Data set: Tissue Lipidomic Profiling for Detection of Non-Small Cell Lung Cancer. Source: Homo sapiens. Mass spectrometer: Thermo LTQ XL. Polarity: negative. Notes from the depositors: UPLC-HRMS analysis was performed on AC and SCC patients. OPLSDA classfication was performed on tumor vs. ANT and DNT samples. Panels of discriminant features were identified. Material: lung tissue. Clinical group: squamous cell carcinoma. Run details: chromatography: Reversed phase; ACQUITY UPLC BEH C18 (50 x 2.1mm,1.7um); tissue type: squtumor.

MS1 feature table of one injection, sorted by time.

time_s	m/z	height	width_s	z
470	169.0860	7.8e4	38	-
470	857.5189	7.5e4	9	-
470	194.8926	7.4e4	13	-
470	210.0304	6.4e4	12	-
470	134.0459	6.2e4	13	-
471	778.4863	2.6e5	16	1
471	778.6375	2.1e5	12	-
471	576.4858	1.7e5	12	-
471	769.5376	1.3e5	14	-
471	169.0146	1.2e5	38	-
471	778.4666	1.2e5	13	-
472	899.5664	5.0e5	13	1
472	846.5484	4.9e5	17	1
472	794.5409	2.8e5	18	-
472	211.0617	9.7e4	61	-
472	117.0191	7.3e4	5	-
472	166.0400	7.0e4	13	-
472	164.0455	5.8e4	14	-
472	162.6256	4.9e4	9	-
474	823.5495	2.3e5	14	-
474	735.5192	2.0e5	13	-
474	770.5337	1.7e5	22	-
474	132.0288	6.2e4	9	-
475	808.5889	2.7e5	22	-
475	325.1843	8.3e4	24	-
475	189.0410	7.1e4	8	-
475	218.0465	6.8e4	9	-
476	872.5647	5.1e5	22	1
476	598.4979	2.2e5	8	-
476	795.5498	2.1e5	28	-
476	805.5022	1.4e5	25	-
476	203.1378	6.9e4	10	-
476	209.0658	6.9e4	8	-
477	801.5656	4.8e5	43	-
477	821.5656	2.1e5	15	-
477	825.5578	1.3e5	13	-
477	339.2003	7.7e4	18	-
477	208.0257	7.0e4	21	-
478	848.6043	2.4e5	23	1
478	871.5736	2.2e5	17	-
